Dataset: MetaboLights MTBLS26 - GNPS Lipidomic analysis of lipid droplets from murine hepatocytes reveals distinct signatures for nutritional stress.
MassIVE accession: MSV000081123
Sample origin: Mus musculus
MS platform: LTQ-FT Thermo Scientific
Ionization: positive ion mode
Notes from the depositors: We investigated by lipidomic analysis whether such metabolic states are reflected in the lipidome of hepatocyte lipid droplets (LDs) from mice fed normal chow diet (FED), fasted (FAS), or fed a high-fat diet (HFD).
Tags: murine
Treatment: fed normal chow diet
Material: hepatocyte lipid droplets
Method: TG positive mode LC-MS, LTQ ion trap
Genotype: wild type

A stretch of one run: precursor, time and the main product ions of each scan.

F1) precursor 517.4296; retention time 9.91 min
INTENSE (above 50% of base peak) at m/z 380.822 / 449.894.
MODERATE (10-50%) at m/z 509.278 / 343.002 / 454.043 / 299.310 / 432.137 / 499.009 / 456.768 / 390.762.

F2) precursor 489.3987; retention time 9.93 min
INTENSE (above 50% of base peak) at m/z 328.192.
MODERATE (10-50%) at m/z 327.186 / 420.664.
FAINT (below 10%) at m/z 352.729 / 401.072 / 421.820.

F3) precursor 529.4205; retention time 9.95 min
INTENSE (above 50% of base peak) at m/z 460.764 / 393.020.
FAINT (below 10%) at m/z 370.005 / 275.183 / 410.141 / 461.773 / 469.682 / 301.142 / 447.048 / 366.870.

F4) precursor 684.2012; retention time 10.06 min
INTENSE (above 50% of base peak) at m/z 428.945.
MODERATE (10-50%) at m/z 341.066 / 355.077.
FAINT (below 10%) at m/z 266.783.

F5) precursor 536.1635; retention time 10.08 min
INTENSE (above 50% of base peak) at m/z 518.739 / 281.027.
MODERATE (10-50%) at m/z 502.872.
FAINT (below 10%) at m/z 519.291 / 467.766.

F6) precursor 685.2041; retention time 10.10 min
INTENSE (above 50% of base peak) at m/z 429.967.
MODERATE (10-50%) at m/z 429.003 / 340.989 / 341.959 / 356.009 / 355.031 / 616.900.
FAINT (below 10%) at m/z 267.144 / 548.631 / 281.004.

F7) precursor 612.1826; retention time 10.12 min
INTENSE (above 50% of base peak) at m/z 356.995 / 355.043.
MODERATE (10-50%) at m/z 356.074 / 221.150.
FAINT (below 10%) at m/z 373.023 / 281.098 / 475.882 / 268.156 / 543.615 / 267.135.

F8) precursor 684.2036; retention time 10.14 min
INTENSE (above 50% of base peak) at m/z 428.950.
MODERATE (10-50%) at m/z 341.070 / 355.061.
FAINT (below 10%) at m/z 267.018 / 325.132 / 221.128.

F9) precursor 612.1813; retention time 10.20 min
INTENSE (above 50% of base peak) at m/z 356.993 / 354.990 / 356.015.
FAINT (below 10%) at m/z 543.643 / 267.028 / 373.052 / 594.570 / 223.236 / 371.120 / 221.183.

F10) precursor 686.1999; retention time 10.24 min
INTENSE (above 50% of base peak) at m/z 430.906.
MODERATE (10-50%) at m/z 428.973 / 343.026 / 429.967 / 355.099 / 341.037 / 357.161 / 342.051.
FAINT (below 10%) at m/z 281.081 / 356.141.

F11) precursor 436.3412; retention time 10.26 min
INTENSE (above 50% of base peak) at m/z 390.885.
MODERATE (10-50%) at m/z 222.803 / 368.798.
FAINT (below 10%) at m/z 367.884 / 389.966 / 300.958 / 353.724.

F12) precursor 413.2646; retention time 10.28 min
INTENSE (above 50% of base peak) at m/z 301.083.
MODERATE (10-50%) at m/z 344.861 / 276.929 / 189.109 / 171.046.
FAINT (below 10%) at m/z 395.265 / 285.000 / 352.924 / 129.100.

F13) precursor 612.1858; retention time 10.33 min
INTENSE (above 50% of base peak) at m/z 357.020 / 354.960.
MODERATE (10-50%) at m/z 356.065 / 281.030 / 543.660.
FAINT (below 10%) at m/z 221.154 / 594.498 / 283.201 / 269.152 / 267.108.

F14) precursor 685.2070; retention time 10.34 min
INTENSE (above 50% of base peak) at m/z 429.980.
MODERATE (10-50%) at m/z 428.955 / 342.085 / 341.011 / 355.961 / 355.060.
FAINT (below 10%) at m/z 616.431 / 616.955 / 548.756 / 266.974.

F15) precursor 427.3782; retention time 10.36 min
INTENSE (above 50% of base peak) at m/z 268.841.
MODERATE (10-50%) at m/z 129.073 / 287.010 / 358.753 / 111.146.
FAINT (below 10%) at m/z 409.168 / 300.984 / 380.912 / 315.111 / 213.852.

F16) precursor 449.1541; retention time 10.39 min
INTENSE (above 50% of base peak) at m/z 235.962.
MODERATE (10-50%) at m/z 380.807 / 432.964.
FAINT (below 10%) at m/z 402.860 / 430.471 / 366.857 / 439.953.

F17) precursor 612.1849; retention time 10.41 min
INTENSE (above 50% of base peak) at m/z 357.118 / 355.059.
MODERATE (10-50%) at m/z 355.998 / 283.142.
FAINT (below 10%) at m/z 281.073 / 543.774 / 221.154 / 372.975 / 269.032 / 579.132.

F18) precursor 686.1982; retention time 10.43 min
INTENSE (above 50% of base peak) at m/z 430.870.
MODERATE (10-50%) at m/z 429.069 / 429.973 / 343.109 / 341.007 / 357.120 / 342.226 / 549.763 / 354.999.
FAINT (below 10%) at m/z 356.134.

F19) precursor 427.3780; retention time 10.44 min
INTENSE (above 50% of base peak) at m/z 269.001.
MODERATE (10-50%) at m/z 287.061 / 129.143 / 358.761 / 111.141.
FAINT (below 10%) at m/z 301.086 / 409.488 / 380.836 / 251.266 / 291.009.

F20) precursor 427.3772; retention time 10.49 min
INTENSE (above 50% of base peak) at m/z 268.924.
MODERATE (10-50%) at m/z 129.036 / 287.000 / 358.948 / 111.095 / 409.234.
FAINT (below 10%) at m/z 300.987 / 290.931 / 315.028 / 410.071.

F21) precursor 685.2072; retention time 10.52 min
INTENSE (above 50% of base peak) at m/z 430.037 / 428.982.
MODERATE (10-50%) at m/z 342.116 / 341.023 / 355.086.
FAINT (below 10%) at m/z 548.757 / 616.750 / 356.109 / 267.951 / 267.175.

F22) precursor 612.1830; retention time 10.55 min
INTENSE (above 50% of base peak) at m/z 357.067 / 355.026.
MODERATE (10-50%) at m/z 356.014.
FAINT (below 10%) at m/z 281.145 / 283.272 / 221.187 / 475.827 / 267.101 / 543.772 / 269.026.

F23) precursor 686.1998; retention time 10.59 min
INTENSE (above 50% of base peak) at m/z 430.954.
MODERATE (10-50%) at m/z 428.960 / 343.090 / 429.933 / 357.115.
FAINT (below 10%) at m/z 617.784 / 355.979 / 341.110 / 342.042 / 221.176.

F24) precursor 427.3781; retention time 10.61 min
INTENSE (above 50% of base peak) at m/z 268.839 / 129.151.
MODERATE (10-50%) at m/z 286.947 / 358.779 / 290.953.
FAINT (below 10%) at m/z 300.951 / 409.359 / 251.252 / 382.342 / 341.855.

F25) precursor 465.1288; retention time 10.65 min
INTENSE (above 50% of base peak) at m/z 396.779.
MODERATE (10-50%) at m/z 447.404 / 328.785 / 419.128 / 448.223 / 446.527 / 283.318.
FAINT (below 10%) at m/z 391.229 / 336.951 / 362.046.

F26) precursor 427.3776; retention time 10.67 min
INTENSE (above 50% of base peak) at m/z 268.906 / 129.134.
MODERATE (10-50%) at m/z 287.044 / 358.802 / 409.199 / 290.878.
FAINT (below 10%) at m/z 382.849 / 300.970.

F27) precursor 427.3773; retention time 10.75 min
INTENSE (above 50% of base peak) at m/z 268.872.
MODERATE (10-50%) at m/z 129.128 / 358.818 / 287.137 / 409.409.
FAINT (below 10%) at m/z 300.992 / 290.972 / 185.150 / 251.291 / 140.989.

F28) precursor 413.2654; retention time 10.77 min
INTENSE (above 50% of base peak) at m/z 301.164 / 344.760.
MODERATE (10-50%) at m/z 276.915 / 395.486.
FAINT (below 10%) at m/z 272.998 / 371.166 / 171.186 / 287.174 / 353.114.

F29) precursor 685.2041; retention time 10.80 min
INTENSE (above 50% of base peak) at m/z 429.940.
MODERATE (10-50%) at m/z 429.007 / 341.035 / 342.013 / 356.077 / 616.749.
FAINT (below 10%) at m/z 355.106 / 548.708 / 281.196 / 221.124.

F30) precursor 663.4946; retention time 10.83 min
INTENSE (above 50% of base peak) at m/z 594.755.
MODERATE (10-50%) at m/z 595.654 / 600.550 / 494.503 / 617.929 / 551.371 / 616.860 / 526.957 / 576.601.
FAINT (below 10%) at m/z 527.909.

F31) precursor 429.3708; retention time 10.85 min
INTENSE (above 50% of base peak) at m/z 340.944.
MODERATE (10-50%) at m/z 165.153 / 358.437.
FAINT (below 10%) at m/z 205.170 / 411.411 / 302.989 / 360.934 / 175.124 / 271.316 / 292.909.

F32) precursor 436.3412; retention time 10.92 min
INTENSE (above 50% of base peak) at m/z 390.864.
MODERATE (10-50%) at m/z 222.869 / 367.869 / 368.836.
FAINT (below 10%) at m/z 300.911 / 389.828 / 391.477.

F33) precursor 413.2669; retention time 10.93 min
INTENSE (above 50% of base peak) at m/z 301.116 / 344.773.
MODERATE (10-50%) at m/z 276.970 / 171.146.
FAINT (below 10%) at m/z 189.088 / 395.354 / 287.084 / 177.197 / 284.951 / 219.002.

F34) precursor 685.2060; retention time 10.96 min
INTENSE (above 50% of base peak) at m/z 429.944 / 428.975.
MODERATE (10-50%) at m/z 342.093 / 341.089 / 616.638 / 355.103 / 548.682 / 356.166.
FAINT (below 10%) at m/z 207.196 / 667.622.

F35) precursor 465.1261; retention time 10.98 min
INTENSE (above 50% of base peak) at m/z 396.900.
MODERATE (10-50%) at m/z 448.051 / 419.079 / 447.130 / 404.855 / 446.538 / 250.046.
FAINT (below 10%) at m/z 271.139 / 252.091 / 336.406.

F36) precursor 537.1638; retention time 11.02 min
INTENSE (above 50% of base peak) at m/z 519.769.
MODERATE (10-50%) at m/z 503.920 / 282.112 / 281.065.
FAINT (below 10%) at m/z 520.297 / 468.943 / 400.724.

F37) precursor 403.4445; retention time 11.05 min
INTENSE (above 50% of base peak) at m/z 334.877.
MODERATE (10-50%) at m/z 266.905 / 189.985 / 284.042 / 328.961.
FAINT (below 10%) at m/z 318.810 / 287.281 / 333.214 / 359.002 / 358.041.

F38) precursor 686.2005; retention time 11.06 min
INTENSE (above 50% of base peak) at m/z 430.945.
MODERATE (10-50%) at m/z 430.109 / 343.034 / 429.187 / 355.084 / 617.828 / 341.062 / 357.034.
FAINT (below 10%) at m/z 342.056 / 444.929.

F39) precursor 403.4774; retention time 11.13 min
INTENSE (above 50% of base peak) at m/z 334.899.
MODERATE (10-50%) at m/z 328.880 / 266.986 / 385.214.
FAINT (below 10%) at m/z 358.898 / 276.951 / 275.087 / 344.926 / 134.993 / 384.677.

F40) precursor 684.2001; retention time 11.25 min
INTENSE (above 50% of base peak) at m/z 428.979.
MODERATE (10-50%) at m/z 340.955 / 355.068.
FAINT (below 10%) at m/z 221.096 / 281.108 / 445.101.

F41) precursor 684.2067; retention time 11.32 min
INTENSE (above 50% of base peak) at m/z 429.046.
MODERATE (10-50%) at m/z 341.012 / 355.003.
FAINT (below 10%) at m/z 281.136 / 615.580.

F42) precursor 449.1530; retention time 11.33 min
INTENSE (above 50% of base peak) at m/z 235.999.
MODERATE (10-50%) at m/z 380.874 / 312.962 / 432.954.
FAINT (below 10%) at m/z 440.188 / 403.104.

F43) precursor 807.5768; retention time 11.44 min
INTENSE (above 50% of base peak) at m/z 184.155.
MODERATE (10-50%) at m/z 185.109 / 738.844 / 739.674 / 671.264 / 670.739 / 636.727 / 664.953.
FAINT (below 10%) at m/z 622.498 / 571.332.

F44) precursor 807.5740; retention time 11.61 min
INTENSE (above 50% of base peak) at m/z 184.207.
MODERATE (10-50%) at m/z 738.984 / 185.166 / 670.644.
FAINT (below 10%) at m/z 592.508 / 622.783 / 746.958 / 656.680 / 671.775.

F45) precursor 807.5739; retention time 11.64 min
INTENSE (above 50% of base peak) at m/z 184.109.
MODERATE (10-50%) at m/z 670.613 / 738.831 / 738.226 / 722.626.
FAINT (below 10%) at m/z 761.594 / 671.822 / 739.776 / 488.147 / 528.141.

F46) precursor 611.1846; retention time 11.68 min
INTENSE (above 50% of base peak) at m/z 355.988 / 354.970.
MODERATE (10-50%) at m/z 283.257.
FAINT (below 10%) at m/z 281.074 / 542.719 / 268.035 / 267.024 / 593.566 / 282.082 / 577.876.

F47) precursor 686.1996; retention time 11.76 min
INTENSE (above 50% of base peak) at m/z 431.077 / 429.017.
MODERATE (10-50%) at m/z 342.995 / 430.008 / 357.065 / 341.124.
FAINT (below 10%) at m/z 354.993 / 617.823 / 342.114 / 625.959.

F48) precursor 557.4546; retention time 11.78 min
INTENSE (above 50% of base peak) at m/z 539.294 / 488.775.
MODERATE (10-50%) at m/z 420.897 / 283.263 / 510.963 / 489.790.
FAINT (below 10%) at m/z 420.292 / 301.319 / 430.834 / 353.086.

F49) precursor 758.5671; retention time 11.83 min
INTENSE (above 50% of base peak) at m/z 184.168 / 281.009.
MODERATE (10-50%) at m/z 502.931 / 428.969.
FAINT (below 10%) at m/z 341.184 / 355.091 / 622.733.

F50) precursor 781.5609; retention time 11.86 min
INTENSE (above 50% of base peak) at m/z 184.054.
MODERATE (10-50%) at m/z 722.312 / 644.807.
FAINT (below 10%) at m/z 185.093 / 760.863 / 630.754 / 721.683 / 474.868 / 720.046.

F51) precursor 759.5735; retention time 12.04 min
INTENSE (above 50% of base peak) at m/z 184.070.
MODERATE (10-50%) at m/z 280.983 / 622.642 / 185.175 / 690.703 / 282.065 / 503.200.
FAINT (below 10%) at m/z 712.763 / 429.161 / 504.171.

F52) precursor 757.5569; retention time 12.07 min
INTENSE (above 50% of base peak) at m/z 184.085.
MODERATE (10-50%) at m/z 185.118 / 688.805.
FAINT (below 10%) at m/z 620.645 / 606.740 / 631.956.

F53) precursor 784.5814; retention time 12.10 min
INTENSE (above 50% of base peak) at m/z 184.179 / 599.573.
MODERATE (10-50%) at m/z 647.715 / 185.132 / 737.704 / 715.917 / 609.598.
FAINT (below 10%) at m/z 741.416 / 726.182.

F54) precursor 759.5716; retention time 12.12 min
INTENSE (above 50% of base peak) at m/z 184.061.
MODERATE (10-50%) at m/z 281.049 / 282.098 / 622.674.
FAINT (below 10%) at m/z 342.131 / 185.220 / 502.987 / 429.450 / 430.111 / 503.952.

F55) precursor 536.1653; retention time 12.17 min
INTENSE (above 50% of base peak) at m/z 518.779 / 281.094.
MODERATE (10-50%) at m/z 502.851.

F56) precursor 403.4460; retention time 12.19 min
INTENSE (above 50% of base peak) at m/z 334.913.
MODERATE (10-50%) at m/z 277.034 / 266.976 / 189.977 / 356.923 / 335.975 / 243.107 / 320.812 / 345.002.
FAINT (below 10%) at m/z 260.915.

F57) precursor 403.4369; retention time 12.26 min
INTENSE (above 50% of base peak) at m/z 334.860 / 266.873 / 385.208.
MODERATE (10-50%) at m/z 356.957 / 359.981 / 318.042 / 336.043 / 333.928 / 345.269 / 328.820.

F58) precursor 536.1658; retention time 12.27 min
INTENSE (above 50% of base peak) at m/z 518.731.
MODERATE (10-50%) at m/z 281.021 / 502.849.
FAINT (below 10%) at m/z 519.307.

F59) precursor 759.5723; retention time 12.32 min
INTENSE (above 50% of base peak) at m/z 184.182.
MODERATE (10-50%) at m/z 281.129 / 622.699 / 282.007 / 185.092 / 502.817 / 504.035.
FAINT (below 10%) at m/z 690.797 / 429.259 / 354.936.

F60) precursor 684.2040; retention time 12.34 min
INTENSE (above 50% of base peak) at m/z 428.922.
MODERATE (10-50%) at m/z 341.083 / 354.986.
FAINT (below 10%) at m/z 281.139 / 445.142 / 666.524.

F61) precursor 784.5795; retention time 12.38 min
INTENSE (above 50% of base peak) at m/z 184.023.
MODERATE (10-50%) at m/z 185.174 / 599.456.
FAINT (below 10%) at m/z 648.584 / 526.505 / 716.769.

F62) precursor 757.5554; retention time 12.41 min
INTENSE (above 50% of base peak) at m/z 184.086.
MODERATE (10-50%) at m/z 185.087 / 688.641.
FAINT (below 10%) at m/z 620.764 / 689.680.

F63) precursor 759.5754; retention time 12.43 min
INTENSE (above 50% of base peak) at m/z 184.162.
MODERATE (10-50%) at m/z 281.077 / 504.032 / 622.721 / 341.045 / 282.158 / 429.101.
FAINT (below 10%) at m/z 690.679 / 185.107 / 741.587.

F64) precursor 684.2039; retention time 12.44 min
INTENSE (above 50% of base peak) at m/z 428.923.
MODERATE (10-50%) at m/z 340.986 / 355.125.
FAINT (below 10%) at m/z 615.628 / 445.056 / 358.672.

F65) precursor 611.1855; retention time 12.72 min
INTENSE (above 50% of base peak) at m/z 356.034 / 354.982.
MODERATE (10-50%) at m/z 283.238.
FAINT (below 10%) at m/z 267.053 / 281.067 / 284.307 / 282.037 / 267.984 / 221.126 / 577.790.

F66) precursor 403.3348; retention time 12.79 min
INTENSE (above 50% of base peak) at m/z 334.858.
MODERATE (10-50%) at m/z 189.993 / 267.033 / 216.947 / 385.144 / 357.174 / 266.256.
FAINT (below 10%) at m/z 227.044 / 260.227 / 344.922.

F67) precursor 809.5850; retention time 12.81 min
INTENSE (above 50% of base peak) at m/z 184.117.
MODERATE (10-50%) at m/z 553.352 / 740.557 / 185.073.
FAINT (below 10%) at m/z 552.314 / 762.559 / 673.322 / 186.169 / 498.235 / 554.381.

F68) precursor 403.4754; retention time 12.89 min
INTENSE (above 50% of base peak) at m/z 334.884.
MODERATE (10-50%) at m/z 267.057 / 284.291 / 318.904.
FAINT (below 10%) at m/z 345.108 / 360.906 / 317.912 / 190.047 / 187.953 / 216.773.

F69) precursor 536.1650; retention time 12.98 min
INTENSE (above 50% of base peak) at m/z 518.734.
MODERATE (10-50%) at m/z 280.979 / 502.881.

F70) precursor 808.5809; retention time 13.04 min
INTENSE (above 50% of base peak) at m/z 184.030.
MODERATE (10-50%) at m/z 552.229 / 480.336 / 185.155.
FAINT (below 10%) at m/z 487.302.

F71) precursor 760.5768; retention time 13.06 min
INTENSE (above 50% of base peak) at m/z 184.059.
MODERATE (10-50%) at m/z 185.130 / 281.034.
FAINT (below 10%) at m/z 186.200 / 504.994 / 623.673 / 431.054.

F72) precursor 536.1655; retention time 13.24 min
INTENSE (above 50% of base peak) at m/z 518.750.
MODERATE (10-50%) at m/z 280.983 / 502.803.

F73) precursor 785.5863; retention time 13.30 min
INTENSE (above 50% of base peak) at m/z 184.052.
MODERATE (10-50%) at m/z 184.983 / 186.165.
FAINT (below 10%) at m/z 716.827 / 529.345 / 528.432.

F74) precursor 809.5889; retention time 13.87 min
INTENSE (above 50% of base peak) at m/z 184.059.
MODERATE (10-50%) at m/z 185.181 / 750.506.
FAINT (below 10%) at m/z 528.274 / 463.170 / 791.284 / 741.087.

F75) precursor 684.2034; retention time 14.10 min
INTENSE (above 50% of base peak) at m/z 428.970.
MODERATE (10-50%) at m/z 341.018 / 355.141.
FAINT (below 10%) at m/z 445.038 / 547.709 / 266.945 / 615.891.

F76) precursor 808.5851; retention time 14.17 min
INTENSE (above 50% of base peak) at m/z 749.407 / 184.180.
MODERATE (10-50%) at m/z 740.815 / 625.328 / 748.470.
FAINT (below 10%) at m/z 524.005 / 576.103 / 790.186 / 604.323 / 701.947.

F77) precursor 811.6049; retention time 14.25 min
INTENSE (above 50% of base peak) at m/z 184.204.
MODERATE (10-50%) at m/z 742.729 / 674.766 / 185.057.
FAINT (below 10%) at m/z 681.772.

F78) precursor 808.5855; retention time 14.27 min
INTENSE (above 50% of base peak) at m/z 749.261 / 184.134.
MODERATE (10-50%) at m/z 748.451 / 739.686.
FAINT (below 10%) at m/z 740.780 / 672.680 / 584.951 / 506.235.

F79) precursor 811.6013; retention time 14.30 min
INTENSE (above 50% of base peak) at m/z 184.090.
MODERATE (10-50%) at m/z 185.156 / 742.652 / 674.812.
FAINT (below 10%) at m/z 728.877 / 507.410 / 743.457.

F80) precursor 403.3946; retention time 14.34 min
INTENSE (above 50% of base peak) at m/z 334.984.
MODERATE (10-50%) at m/z 328.838 / 266.966 / 284.055 / 189.946 / 277.043 / 362.292.
FAINT (below 10%) at m/z 343.131 / 267.911 / 320.946.

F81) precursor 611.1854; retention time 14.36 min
INTENSE (above 50% of base peak) at m/z 355.958 / 354.966.
MODERATE (10-50%) at m/z 281.124.
FAINT (below 10%) at m/z 283.289 / 266.991 / 268.016 / 282.161 / 221.040 / 372.036 / 593.858.

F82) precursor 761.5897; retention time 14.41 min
INTENSE (above 50% of base peak) at m/z 184.054.
MODERATE (10-50%) at m/z 185.186 / 692.820.
FAINT (below 10%) at m/z 624.756.

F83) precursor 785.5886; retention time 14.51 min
INTENSE (above 50% of base peak) at m/z 184.165.
MODERATE (10-50%) at m/z 716.727 / 648.807 / 185.197.
FAINT (below 10%) at m/z 717.623 / 529.308.

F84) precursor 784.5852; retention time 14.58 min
INTENSE (above 50% of base peak) at m/z 184.044.
MODERATE (10-50%) at m/z 725.442 / 629.477 / 579.813.
FAINT (below 10%) at m/z 724.392 / 647.926 / 715.622 / 748.984 / 737.766.

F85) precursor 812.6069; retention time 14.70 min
INTENSE (above 50% of base peak) at m/z 184.048 / 528.227.
MODERATE (10-50%) at m/z 769.525 / 463.284 / 185.157 / 508.229 / 744.617 / 676.729 / 186.099.
FAINT (below 10%) at m/z 627.500.

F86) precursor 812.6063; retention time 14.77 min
INTENSE (above 50% of base peak) at m/z 184.073 / 528.225.
MODERATE (10-50%) at m/z 769.612 / 508.416 / 185.087.
FAINT (below 10%) at m/z 186.230 / 463.339 / 743.724 / 676.311 / 675.636.

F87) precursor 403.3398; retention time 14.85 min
INTENSE (above 50% of base peak) at m/z 334.870.
MODERATE (10-50%) at m/z 267.011 / 385.262 / 283.229 / 266.050 / 357.280.
FAINT (below 10%) at m/z 345.860 / 276.733 / 236.225 / 311.260.

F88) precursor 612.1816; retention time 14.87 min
INTENSE (above 50% of base peak) at m/z 356.992 / 354.998.
MODERATE (10-50%) at m/z 355.965 / 283.200 / 281.102.
FAINT (below 10%) at m/z 269.014 / 267.052 / 221.072 / 267.873 / 416.933.

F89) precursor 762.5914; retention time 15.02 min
INTENSE (above 50% of base peak) at m/z 184.146.
MODERATE (10-50%) at m/z 185.056 / 186.141.
FAINT (below 10%) at m/z 693.844 / 694.560 / 283.186.

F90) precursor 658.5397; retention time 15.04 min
INTENSE (above 50% of base peak) at m/z 641.355.
MODERATE (10-50%) at m/z 337.292 / 623.578.
FAINT (below 10%) at m/z 589.939 / 313.371 / 497.363 / 309.230 / 521.769 / 251.225 / 630.501.

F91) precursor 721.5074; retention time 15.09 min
INTENSE (above 50% of base peak) at m/z 652.619.
MODERATE (10-50%) at m/z 703.497 / 584.761 / 570.773 / 672.219 / 606.775.
FAINT (below 10%) at m/z 580.545 / 633.273 / 590.455.

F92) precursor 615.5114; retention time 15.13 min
INTENSE (above 50% of base peak) at m/z 358.107 / 360.159.
MODERATE (10-50%) at m/z 359.088 / 546.796 / 598.061 / 357.030 / 471.445 / 570.722 / 478.834 / 596.589.

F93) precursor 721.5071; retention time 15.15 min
INTENSE (above 50% of base peak) at m/z 652.756 / 584.840.
MODERATE (10-50%) at m/z 663.511 / 653.678.
FAINT (below 10%) at m/z 184.091 / 526.909.

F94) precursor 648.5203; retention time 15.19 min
INTENSE (above 50% of base peak) at m/z 327.177.
MODERATE (10-50%) at m/z 487.281 / 287.219 / 631.274 / 269.271.
FAINT (below 10%) at m/z 201.196 / 203.256 / 259.314.

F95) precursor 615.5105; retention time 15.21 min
INTENSE (above 50% of base peak) at m/z 358.085 / 360.250 / 598.119 / 359.125 / 357.128 / 547.007.
MODERATE (10-50%) at m/z 546.318 / 355.136 / 254.228 / 356.138.

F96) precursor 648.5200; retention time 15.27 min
INTENSE (above 50% of base peak) at m/z 327.167.
MODERATE (10-50%) at m/z 487.294 / 287.168 / 631.278 / 269.287.
FAINT (below 10%) at m/z 201.168 / 203.246.

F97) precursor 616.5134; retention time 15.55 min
INTENSE (above 50% of base peak) at m/z 547.560 / 479.927 / 599.468.
MODERATE (10-50%) at m/z 598.232 / 548.740 / 360.394 / 361.077 / 530.911 / 358.913 / 340.315.

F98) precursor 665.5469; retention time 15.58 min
INTENSE (above 50% of base peak) at m/z 609.241.
MODERATE (10-50%) at m/z 608.194 / 553.353.
FAINT (below 10%) at m/z 552.669 / 309.376 / 552.152.

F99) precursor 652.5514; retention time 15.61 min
INTENSE (above 50% of base peak) at m/z 311.376.
MODERATE (10-50%) at m/z 583.766 / 491.536 / 635.280 / 634.319 / 329.091 / 595.871 / 563.867 / 606.506.
FAINT (below 10%) at m/z 532.455.

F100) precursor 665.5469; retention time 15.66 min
INTENSE (above 50% of base peak) at m/z 609.368.
MODERATE (10-50%) at m/z 608.302 / 553.318.
FAINT (below 10%) at m/z 311.256 / 385.293 / 409.327.
